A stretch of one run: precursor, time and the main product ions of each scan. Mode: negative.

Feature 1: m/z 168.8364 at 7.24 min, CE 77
41.571/19
79.840/18
83.891/20
86.220/19
168.837/999

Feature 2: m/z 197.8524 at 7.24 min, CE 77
45.994/51
61.988/999
66.418/35
67.368/30

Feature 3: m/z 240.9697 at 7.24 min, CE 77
59.014/999
66.059/88
67.002/99
115.073/95

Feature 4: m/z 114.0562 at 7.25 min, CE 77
68.051/10
114.056/999

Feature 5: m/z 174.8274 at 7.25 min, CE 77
66.072/26
100.739/27
174.829/999

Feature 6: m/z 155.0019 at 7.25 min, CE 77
56.095/913
56.172/955
76.124/894
78.351/825
149.495/999

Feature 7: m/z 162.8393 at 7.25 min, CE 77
41.463/248
42.461/237
61.989/292
64.095/223
85.788/240
126.439/252
162.840/999

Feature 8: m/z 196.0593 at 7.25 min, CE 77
45.993/38
61.988/999
66.031/36
114.056/260

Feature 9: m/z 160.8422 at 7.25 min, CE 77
56.971/171
74.657/157
77.911/183
100.586/206
146.391/172
160.842/999

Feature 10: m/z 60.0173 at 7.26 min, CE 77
60.017/999

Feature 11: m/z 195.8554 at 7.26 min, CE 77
61.988/999
92.972/34
114.057/178
195.853/32

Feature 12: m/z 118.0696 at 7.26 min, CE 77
48.029/82
83.972/60
103.892/68
118.070/999

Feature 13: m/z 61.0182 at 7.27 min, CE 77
61.018/999

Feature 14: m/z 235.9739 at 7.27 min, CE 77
57.600/52
59.014/999
121.369/47
125.715/47
128.242/53
142.900/48

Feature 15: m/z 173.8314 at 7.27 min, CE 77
82.025/158
173.831/999

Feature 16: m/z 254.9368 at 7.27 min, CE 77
117.057/291
119.073/999
218.962/248
254.940/375

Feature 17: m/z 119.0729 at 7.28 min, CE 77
72.064/11
76.970/17
119.073/999

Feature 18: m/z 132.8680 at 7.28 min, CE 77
43.278/24
46.582/23
46.585/19
73.025/21
113.796/28
132.868/999

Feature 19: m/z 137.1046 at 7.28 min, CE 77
99.926/78
137.105/999

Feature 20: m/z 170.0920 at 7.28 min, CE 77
72.009/469
134.866/358
153.065/999
170.092/468

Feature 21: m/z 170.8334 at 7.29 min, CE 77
141.850/6
170.834/999

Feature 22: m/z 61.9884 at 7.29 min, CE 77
45.994/84
61.988/999

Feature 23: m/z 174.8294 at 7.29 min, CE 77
55.953/14
59.014/26
76.011/15
174.828/999

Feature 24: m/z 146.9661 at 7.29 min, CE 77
61.988/999

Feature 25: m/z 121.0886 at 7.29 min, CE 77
52.146/13
79.036/14
82.701/15
121.089/999

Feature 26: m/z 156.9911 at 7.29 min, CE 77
59.014/999
68.935/32
109.088/34

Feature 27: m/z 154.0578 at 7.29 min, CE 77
48.000/999
53.524/54
113.108/57
120.265/53
121.762/53

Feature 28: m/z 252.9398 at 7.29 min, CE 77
53.081/775
57.151/895
62.865/742
88.169/813
95.330/846
116.686/808
134.652/794
159.663/779
209.155/999

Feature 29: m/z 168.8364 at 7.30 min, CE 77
168.798/9
168.837/999

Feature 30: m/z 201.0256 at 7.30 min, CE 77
59.014/999
157.036/62
201.026/50

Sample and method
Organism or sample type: Escherichia coli
Instrument: Thermo Orbitrap Exploris 240
Dose: 4x MIC
Strain: clinical isolate
Material: bacterial cell pellet
Time: 0 h
Project: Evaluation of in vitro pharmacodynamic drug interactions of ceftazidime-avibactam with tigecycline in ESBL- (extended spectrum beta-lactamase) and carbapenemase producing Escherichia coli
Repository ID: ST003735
